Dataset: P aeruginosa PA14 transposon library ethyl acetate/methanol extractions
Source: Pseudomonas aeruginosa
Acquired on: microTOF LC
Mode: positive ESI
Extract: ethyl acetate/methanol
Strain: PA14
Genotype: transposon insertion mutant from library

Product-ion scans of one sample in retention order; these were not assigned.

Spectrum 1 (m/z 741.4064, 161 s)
strong (>30%): 230.1140 512.2845 484.2990 365.2154 337.2225
medium (5-30%): 217.1259 252.1348 183.1469 245.1284 155.0759 485.2987 440.2516 240.1698 302.1612

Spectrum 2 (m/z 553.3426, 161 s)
strong (>30%): 229.1547 326.2075
medium (5-30%): 327.2106 211.1448 439.1951 70.0689 244.1262 343.1837 247.1093 230.1583 155.1184 212.1016 201.1265 240.1255

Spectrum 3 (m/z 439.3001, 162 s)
strong (>30%): 211.1465 183.1505
medium (5-30%): 229.1567 326.2094 86.0979 212.1490 70.0684 116.0725 184.1531 324.2284
weak (<5%): 98.0595 327.2151 230.1585 167.1540

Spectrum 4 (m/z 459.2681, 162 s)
strong (>30%): 263.1414 360.1933 169.1339
medium (5-30%): 197.1333 264.1432 361.1986 195.1151
weak (<5%): 70.0661 98.0615 364.2283 251.1356 213.1172 229.1464 126.0612

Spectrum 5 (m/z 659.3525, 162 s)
strong (>30%): 344.1818 227.1028
medium (5-30%): 169.0978 199.1078 345.1846 229.1207 491.2476 245.1286 316.1627 247.1292 141.1030 217.1345 120.0817 326.1714

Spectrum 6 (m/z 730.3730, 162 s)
strong (>30%): 244.1671
medium (5-30%): 226.1596 217.1344 245.1718 340.1336 488.2881 147.1149 489.2892 70.0690 487.1925 215.1344 264.1363 183.1456 129.0992

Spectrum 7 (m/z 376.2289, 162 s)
strong (>30%): 229.1564 120.0810
medium (5-30%): 70.0668 183.1552 86.1012 116.0697 240.1357 263.1433 122.0714 314.1639 97.0793 209.1348 257.1083 271.0596

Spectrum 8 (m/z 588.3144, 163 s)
strong (>30%): 344.1803 227.1042 199.1081 217.1342 229.1244 245.1286
medium (5-30%): 230.1246 378.1645 211.1458 213.0838 183.1151 197.1355 345.1830 212.1413

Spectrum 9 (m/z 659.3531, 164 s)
strong (>30%): 344.1832 227.1033 169.0987
medium (5-30%): 199.1087 345.1856 141.1047 229.1192 491.2477 316.1655 247.1277 217.1344 120.0821 245.1244 326.1713

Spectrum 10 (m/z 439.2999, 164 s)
strong (>30%): 211.1455 183.1499 326.2098
medium (5-30%): 229.1570 212.1473 86.0992 230.1587 116.0723 184.1513 324.2290 70.0668 327.2132
weak (<5%): 98.0611 126.0585

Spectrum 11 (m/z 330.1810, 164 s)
strong (>30%): 169.0961 298.1559 217.1359 120.0828 141.0995 270.1602 245.1274 227.1039
medium (5-30%): 229.1135 137.0689 84.0481 152.0933 70.0664 199.1201

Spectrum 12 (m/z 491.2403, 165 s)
strong (>30%): 217.1326 263.1439 120.0841 376.1718 245.1275 104.0549 229.1046 201.1077 116.0742 328.1646 218.1394 181.1010
medium (5-30%): 360.1895 264.1428

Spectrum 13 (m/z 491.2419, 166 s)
strong (>30%): 245.1284 217.1346 376.1654 229.1487 201.1078 181.0984 104.0528
medium (5-30%): 120.0813 263.1363 121.0874 136.0782 202.1041 328.1698 374.1920

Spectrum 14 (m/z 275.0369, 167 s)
strong (>30%): 155.9929 123.0135 112.0198 178.0405
medium (5-30%): 89.0751 119.0481 171.0681 103.0592 127.0865 144.0813 173.0496 206.0124 229.1520 258.1619

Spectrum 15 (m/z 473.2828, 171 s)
strong (>30%): 229.1556 217.1317 245.1282
medium (5-30%): 230.1609 352.0148 183.1494 289.0093 70.0691 360.8595 319.1550 246.1353 404.1881 257.1189 151.0809

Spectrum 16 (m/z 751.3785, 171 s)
strong (>30%): 489.2298 263.1422 326.1673 261.1230
medium (5-30%): 360.1923 229.1534 197.1301 490.2281 169.1337 188.1044 233.1310 166.0897 374.1659 244.1196

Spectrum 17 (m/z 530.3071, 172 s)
strong (>30%): 229.1564
medium (5-30%): 155.0823 127.0889 230.1592 284.1414 70.0669 217.1343 302.1489 120.0824
weak (<5%): 376.2231 183.1485 245.1278 274.1566

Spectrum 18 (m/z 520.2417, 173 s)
strong (>30%): 475.7282 476.2320 392.1801
medium (5-30%): 393.1812 272.1375 394.6948 394.1963 300.1467 391.6886 463.2084 372.6769 310.1462 338.1524 136.0799

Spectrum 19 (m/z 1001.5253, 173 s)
strong (>30%): 365.2172 337.2218 594.3234 230.1154 252.1346 245.1298 183.1505
medium (5-30%): 338.2273 155.0836 595.3267 261.1295 366.2194 233.1283 476.2504

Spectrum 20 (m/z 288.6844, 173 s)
strong (>30%): 110.0712 178.1353
medium (5-30%): 223.1545 251.1477 70.0690 190.1114 116.0724 206.1225 130.0643 134.1004 138.0708 83.0626 184.0698 111.0731

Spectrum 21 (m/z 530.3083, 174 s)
strong (>30%): 229.1572
medium (5-30%): 155.0833 127.0896 230.1581 284.1405 302.1512
weak (<5%): 120.0826 217.1330 274.1569 70.0672 183.1488 245.1287 376.2244

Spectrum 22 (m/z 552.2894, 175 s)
strong (>30%): 229.1569 439.1991 211.1433 183.1529 440.1989 244.1348
medium (5-30%): 296.1426 230.1588 326.2227 495.2576 226.1614 405.1237 438.2156 191.0970

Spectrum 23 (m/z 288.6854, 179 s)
strong (>30%): 110.0717 178.1334 223.1557
medium (5-30%): 251.1476 116.0753 159.0707 259.1871 135.0911 144.0701 95.0589 173.1083 183.1627 206.1295 209.0887

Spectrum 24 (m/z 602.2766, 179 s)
strong (>30%): 217.1330 245.1288 340.1367
medium (5-30%): 218.1344 116.0742 257.0935 360.1890 167.0814 356.1400 227.1592 229.1521 263.1416 70.0636 271.2064

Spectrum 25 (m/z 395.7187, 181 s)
strong (>30%): 217.1387 245.1282 233.1309 261.1323 229.1582 136.0751
medium (5-30%): 70.0690 155.0831 302.1515 120.0796 246.1312 148.0757 318.1439 262.1379

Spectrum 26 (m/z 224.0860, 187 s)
strong (>30%): 179.0609 207.0573
medium (5-30%): 180.0627 208.0599 152.0516 197.0707 120.0447 172.0616 181.0819 153.0456
weak (<5%): 154.0487 128.0584 204.0320 175.1015

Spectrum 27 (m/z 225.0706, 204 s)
strong (>30%): 179.0603 207.0547
medium (5-30%): 180.0638 152.0508 208.0593 197.0731
weak (<5%): 170.0600 153.0453 181.0646 171.0575 198.0763 178.0334

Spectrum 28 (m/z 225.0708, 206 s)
strong (>30%): 179.0615
medium (5-30%): 207.0560 225.0677 180.0641
weak (<5%): 153.0480 152.0497 197.0710 170.0617 130.0423 208.0600 171.0551 128.0525 120.0463

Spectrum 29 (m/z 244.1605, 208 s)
strong (>30%): 159.0666 158.0553 172.0763 216.1052 160.0714 242.1514
medium (5-30%): 162.0532 185.0840 210.0945 176.0729 174.0489 144.0431 175.0741 184.0757

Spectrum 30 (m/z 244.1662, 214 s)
strong (>30%): 244.1686 159.0703
medium (5-30%): 172.0734 146.0619 184.0767 186.0527 160.0763 242.1519 173.0705 162.0531 171.0670 185.0803 190.0848 202.0701

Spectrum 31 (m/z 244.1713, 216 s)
strong (>30%): 244.1681 159.0679 172.0769
medium (5-30%): 184.0750 160.0704 185.0860 144.0430 242.1537 154.0724 186.0935 174.0572 210.1036 207.0016 196.0718

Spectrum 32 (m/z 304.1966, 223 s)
strong (>30%): 286.1775
medium (5-30%): 186.0875 159.0690 287.1810 200.0727 216.1052 184.0731 302.1669 176.0729 289.0088 198.0997 299.9022 268.1604 157.0536

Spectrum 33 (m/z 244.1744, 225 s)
strong (>30%): 244.1707 159.0687
medium (5-30%): 172.0774 184.0730 160.0744
weak (<5%): 185.0779 242.1462 186.0918 175.0618 173.0813 145.0624 212.0670 130.0671 199.0912

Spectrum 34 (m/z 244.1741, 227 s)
strong (>30%): 244.1709 159.0681
medium (5-30%): 172.0760 242.1567 175.0614 173.0811 174.0907
weak (<5%): 186.0819 130.0627 158.0647 160.0688 146.0506 197.0887 184.0821

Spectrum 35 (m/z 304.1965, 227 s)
strong (>30%): 286.1817
medium (5-30%): 175.0607 172.0829 302.1720 176.0715 184.0739 287.1768 186.0504 159.0647 198.0957 200.0724 158.0615 183.0849 269.9060

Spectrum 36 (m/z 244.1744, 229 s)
strong (>30%): 244.1706 159.0683
medium (5-30%): 172.0751 184.0764 186.0856 185.0836 160.0710
weak (<5%): 242.1534 175.0633 147.0726 192.0669 146.0617 158.0609 173.0852

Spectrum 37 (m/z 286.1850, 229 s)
strong (>30%): 270.1871 198.0928 159.0693 185.0823 184.0755 158.0612 172.0798 186.0618
medium (5-30%): 175.0611 212.1064 183.0704 188.0738 160.0755 146.0617

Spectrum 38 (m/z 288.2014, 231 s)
strong (>30%): 270.1839 159.0679 198.0943 286.1819 184.0762 160.0741 271.1863 172.0782
medium (5-30%): 199.0960 185.0790 162.0560 158.0616 186.0636 175.0629

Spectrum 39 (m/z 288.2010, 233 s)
strong (>30%): 288.1980 286.1821 159.0681 198.0943 270.1832 184.0758
medium (5-30%): 162.0544 175.0634 186.0833 196.0789 160.0775 172.0722 158.0615 173.0798

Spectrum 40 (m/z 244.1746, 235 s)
strong (>30%): 244.1716 159.0689
medium (5-30%): 172.0760 175.0625 242.1522 184.0776 185.0780 173.0839 160.0768
weak (<5%): 186.0818 146.0623 158.0668 130.0717 168.0786

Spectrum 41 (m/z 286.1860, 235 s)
strong (>30%): 184.0802 159.0696 198.0930 172.0799 160.0789 226.1216 162.0591 240.1387 158.0604 185.0813
medium (5-30%): 175.0639 186.0711 270.1846 199.0974

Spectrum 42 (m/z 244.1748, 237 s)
strong (>30%): 159.0696 184.0767 172.0764
medium (5-30%): 242.1537 160.0727 185.0800 168.0801 173.0824 186.0867
weak (<5%): 158.0566 130.0644 161.0756 198.0908 146.0626

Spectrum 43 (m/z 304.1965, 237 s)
strong (>30%): 286.1793
medium (5-30%): 177.0723 159.0712 176.0700 186.0588 287.1878 184.0752 199.0980 175.0616 134.0560 201.0837 198.0908 200.0727 240.1387

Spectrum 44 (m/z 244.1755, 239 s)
strong (>30%): 159.0686 172.0753
medium (5-30%): 160.0722 173.0856 184.0756 242.1540 186.0849 185.0830
weak (<5%): 158.0632 130.0631 175.0641 167.0733 174.0858 146.0547

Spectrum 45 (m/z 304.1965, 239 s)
strong (>30%): 286.1794
medium (5-30%): 287.1851 159.0669 184.0756 176.0713 198.0897 158.0615 172.0756 202.0891 212.0990 188.0689 162.0612 186.0581
weak (<5%): 130.0643

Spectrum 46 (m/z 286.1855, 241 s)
strong (>30%): 286.1816 159.0676 184.0763 198.0940 172.0752
medium (5-30%): 175.0646 185.0805 162.0586 160.0768 158.0585 183.0666 270.1876 188.0645 199.0846

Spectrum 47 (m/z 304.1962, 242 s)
strong (>30%): 286.1808
medium (5-30%): 159.0674 287.1839 304.1922 199.1100 176.0708 184.0755 212.1115 198.0907 163.0609 175.0638 160.0714 186.0504 178.0524

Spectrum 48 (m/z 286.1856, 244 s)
strong (>30%): 159.0683 184.0786 198.0894 162.0568 186.0837
medium (5-30%): 199.0959 183.0692 172.0763 175.0674 158.0606 156.0793 240.1418 188.0750 185.0827

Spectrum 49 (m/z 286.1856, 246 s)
strong (>30%): 159.0674 198.0914 184.0760 172.0764 175.0639
medium (5-30%): 158.0609 186.0859 162.0544 146.0602 183.0700 188.0800 185.0773 212.1126 199.0917

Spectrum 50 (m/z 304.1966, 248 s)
strong (>30%): 286.1814 176.0706 186.0549 175.0654 188.0683
medium (5-30%): 287.1953 202.0883 174.0529 302.1777 177.0723 189.0844 206.8825 118.0627 200.0718

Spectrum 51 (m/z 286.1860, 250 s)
strong (>30%): 184.0773 159.0688 198.0915 185.0824 183.0675 172.0760 186.0827 162.0568
medium (5-30%): 158.0625 175.0652 199.0943 212.1056 188.0705 160.0773

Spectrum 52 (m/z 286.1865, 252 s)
strong (>30%): 198.0905 184.0757 159.0692 162.0560 186.0823 175.0638 183.0720
medium (5-30%): 172.0765 212.1056 185.0798 199.0973 240.1373 158.0603 188.0727

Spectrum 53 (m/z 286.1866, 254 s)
strong (>30%): 198.0920 184.0773 159.0693 172.0747 183.0710 185.0817 175.0637 162.0571 158.0599
medium (5-30%): 186.0598 146.0597 199.0975 240.1400 226.1222

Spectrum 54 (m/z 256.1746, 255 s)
strong (>30%): 186.0578 175.0635 146.0611
medium (5-30%): 159.0681 188.0665 185.0818 200.0783 184.0797 130.0677 198.0981 252.9452 104.0516 147.0728 174.0540

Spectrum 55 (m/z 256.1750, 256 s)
strong (>30%): 186.0575 175.0634 159.0677 184.0828 146.0619
medium (5-30%): 185.0831 172.0772 147.0699 200.0695 170.0611 176.9114 226.1136 158.0594 202.0886

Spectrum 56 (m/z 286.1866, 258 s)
strong (>30%): 198.0913 184.0760 159.0690 172.0762 183.0698
medium (5-30%): 158.0599 186.0815 162.0560 175.0629 185.0827 212.1065 199.0957 146.0596 240.1396

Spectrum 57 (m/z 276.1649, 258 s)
strong (>30%): 274.1819 175.0631 159.0685
medium (5-30%): 273.2030 176.0679 158.0616 188.0718 172.0739 146.0612 186.0932 160.0729
weak (<5%): 202.0886 189.0750 201.0759

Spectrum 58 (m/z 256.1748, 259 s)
strong (>30%): 186.0550 175.0642
medium (5-30%): 146.0616 159.0671 147.0650 174.0590 188.0721 256.1716 202.0829 173.0830 189.0783 187.0622 252.9506 172.0741

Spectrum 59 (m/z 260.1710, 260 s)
strong (>30%): 175.0640
medium (5-30%): 188.0710 146.0604 147.0692 176.0680 186.0568 189.0776
weak (<5%): 162.0545 148.0732 159.0682 258.1487 174.0583 130.0671 133.0503

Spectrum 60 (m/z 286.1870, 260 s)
strong (>30%): 159.0692 184.0769 198.0927 172.0775 186.0865 162.0556
medium (5-30%): 185.0823 183.0682 158.0593 175.0642 199.0955 240.1383 188.0679 212.1068

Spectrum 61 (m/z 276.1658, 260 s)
strong (>30%): 274.1827 175.0632 159.0692
medium (5-30%): 186.0923 160.0720 202.0889 273.2036 162.0537 176.0685 172.0764 146.0604 158.0627 188.0733 144.0449

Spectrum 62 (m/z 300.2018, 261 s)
strong (>30%): 298.2196 159.0706
medium (5-30%): 173.0826 198.0919 200.0738 216.1053 178.0539 160.0677 162.0567 197.0739 297.9627 145.0470 172.0674 175.0679

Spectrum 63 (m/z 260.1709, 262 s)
strong (>30%): 175.0640
medium (5-30%): 188.0712 146.0613 147.0694 186.0564 176.0684 258.1490 189.0758
weak (<5%): 172.0773 159.0661 202.0876 133.0518 174.0571 129.0545

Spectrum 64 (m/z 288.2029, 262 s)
strong (>30%): 159.0686 286.1807 162.0551 184.0768 198.0908
medium (5-30%): 172.0757 186.0876 158.0631 175.0637 183.0699 160.0735 185.0815 199.0965 146.0608

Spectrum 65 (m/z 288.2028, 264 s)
strong (>30%): 159.0683 162.0545 286.1795 186.0881 172.0753 198.0917
medium (5-30%): 184.0757 158.0595 160.0710 175.0627 183.0680 185.0828 176.0717 173.0795

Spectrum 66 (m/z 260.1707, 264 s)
strong (>30%): 175.0626
medium (5-30%): 147.0674 188.0710 146.0614 186.0562 258.1487 176.0683 189.0772
weak (<5%): 130.0684 148.0723 159.0693 187.0624 177.0651 104.0527

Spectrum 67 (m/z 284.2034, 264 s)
strong (>30%): 198.0911 184.0759 159.0671 172.0746
medium (5-30%): 158.0592 162.0547 183.0701 175.0617 284.2015 185.0815 146.0608 174.0556 212.1060 226.1188

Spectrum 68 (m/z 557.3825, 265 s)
strong (>30%): 270.1839 272.1991 288.1948 286.1807
medium (5-30%): 271.1889 289.2022 273.2052 287.1839 172.0804 159.0646 284.1941
weak (<5%): 184.0779 186.0809 300.2072

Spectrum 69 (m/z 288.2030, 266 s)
strong (>30%): 159.0696 186.0914
medium (5-30%): 162.0561 172.0766 286.1826 184.0760 160.0726 198.0919 158.0607 175.0639 270.1850 173.0808 188.0731 185.0824

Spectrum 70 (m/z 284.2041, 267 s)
strong (>30%): 184.0771 198.0912 159.0681 158.0597 175.0617 186.0611 183.0684 162.0553
medium (5-30%): 172.0757 284.2025 185.0838 226.1262 146.0596 202.0885

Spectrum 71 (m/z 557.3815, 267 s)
strong (>30%): 270.1863 288.1983 272.1996 286.1814
medium (5-30%): 289.1964 271.1929 273.2049 287.1867
weak (<5%): 198.0916 200.1089 159.0703 380.1691 298.2158 350.1034

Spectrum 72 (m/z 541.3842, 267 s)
strong (>30%): 270.1848 272.2029
medium (5-30%): 271.1852 273.1976 159.0650 286.1714 438.0454
weak (<5%): 287.3317 274.2064 368.4541 270.7624 323.0036 288.2000 185.0940

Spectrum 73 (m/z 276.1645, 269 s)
strong (>30%): 274.1839 175.0631
medium (5-30%): 273.2025 188.0720 146.0601 176.0699 202.0897 147.0672 160.0713 276.1654 159.0704 161.0717 173.0829
weak (<5%): 148.0729

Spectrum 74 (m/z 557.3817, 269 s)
strong (>30%): 270.1850 288.1948 272.1997 286.1805
medium (5-30%): 273.2047 271.1893 289.2010 287.1883
weak (<5%): 159.0706 274.1745 298.2029 547.7586 260.9962 383.8064

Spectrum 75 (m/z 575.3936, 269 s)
strong (>30%): 288.1964 286.1804
medium (5-30%): 287.1824 289.1978
weak (<5%): 198.0941 202.0882 290.2076 159.0696

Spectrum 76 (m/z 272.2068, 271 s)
strong (>30%): 270.1870 184.0775 159.0689 185.0831 172.0768
medium (5-30%): 186.0887 168.0803 173.0815 160.0746 175.0656 198.0912
weak (<5%): 158.0648 188.0732 169.0841

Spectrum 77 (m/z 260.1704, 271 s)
strong (>30%): 175.0635 186.0545 147.0684
medium (5-30%): 258.1477 188.0709 146.0598 176.0647 187.0588 133.0551 189.0765 162.0548 130.0629 202.0849
weak (<5%): 174.0535

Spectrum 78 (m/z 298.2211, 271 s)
strong (>30%): 298.2184 159.0690 172.0751
medium (5-30%): 184.0762 296.2006 210.0932 173.0813 176.0746 198.0851 160.0733 240.1392 183.0711
weak (<5%): 197.0816 130.0641

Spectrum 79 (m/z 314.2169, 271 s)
strong (>30%): 159.0666 172.0779 184.0758 185.0829 212.1040
medium (5-30%): 175.0626 196.0785 160.0748 158.0581 176.0643 216.1087 173.0803 202.0860 186.0884

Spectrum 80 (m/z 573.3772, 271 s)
strong (>30%): 286.1796 288.1957
medium (5-30%): 287.1841 159.0631
weak (<5%): 285.2105 289.2059 272.2008 311.1881 314.2011

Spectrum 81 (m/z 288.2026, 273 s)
strong (>30%): 159.0686 286.1809 184.0766 198.0911 175.0628 172.0756 186.0864 162.0555
medium (5-30%): 183.0694 158.0605 185.0813 199.0968 160.0727 188.0712

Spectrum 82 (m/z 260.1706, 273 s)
strong (>30%): 175.0633 186.0561 188.0715
medium (5-30%): 258.1478 147.0678 146.0620 176.0666 189.0786 159.0686
weak (<5%): 202.0871 172.0697 177.0622 200.0681 133.0467

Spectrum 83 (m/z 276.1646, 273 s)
strong (>30%): 274.1869 175.0632 273.2024
medium (5-30%): 188.0704 160.0712 147.0674 189.0777 173.0837 176.0681 161.0732 174.0781 146.0605 159.0693 202.0861

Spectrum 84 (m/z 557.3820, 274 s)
strong (>30%): 270.1835 272.2014 288.1940 286.1805
medium (5-30%): 271.1893 284.2051 273.2032 287.1819 289.1975 159.0647 285.2018 292.1514
weak (<5%): 175.0676 407.3196

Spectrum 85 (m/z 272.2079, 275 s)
strong (>30%): 270.1871 184.0768 159.0699 172.0766 185.0827
medium (5-30%): 186.0893 168.0807 173.0826 160.0735
weak (<5%): 198.0921 158.0603 175.0622 130.0653

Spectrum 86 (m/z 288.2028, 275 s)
strong (>30%): 159.0684 186.0880 175.0635 286.1821 162.0559 172.0757
medium (5-30%): 198.0911 158.0596 184.0753 188.0714 160.0697 173.0817 146.0584 176.0667

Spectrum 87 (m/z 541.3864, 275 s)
strong (>30%): 270.1858 272.2009
medium (5-30%): 271.1895 273.2054
weak (<5%): 185.0817

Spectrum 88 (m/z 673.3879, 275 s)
strong (>30%): 315.1086 381.2626 503.2476
medium (5-30%): 211.1308 168.0303 527.3192 382.2715 650.6081 109.9984 247.0491 369.6556 272.2112 270.1783 526.6918

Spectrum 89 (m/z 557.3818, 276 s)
strong (>30%): 272.2004 288.1953 270.1846
medium (5-30%): 271.1888 286.1798 273.2032 289.2014 284.1979
weak (<5%): 159.0688 185.0826 174.0571 370.3401 161.0727 287.1790

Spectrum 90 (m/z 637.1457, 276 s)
strong (>30%): 536.0900 260.1696 276.9296 537.0925 294.9402 188.0688
medium (5-30%): 186.0550 307.0253 492.1266 175.0652 333.9964 229.1229 348.0902 288.9976

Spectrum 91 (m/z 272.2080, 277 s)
strong (>30%): 272.2045
medium (5-30%): 159.0703 270.1883 172.0781 184.0774 185.0845
weak (<5%): 186.0908 160.0737 173.0820 168.0826 198.0937 175.0642 158.0631 130.0675
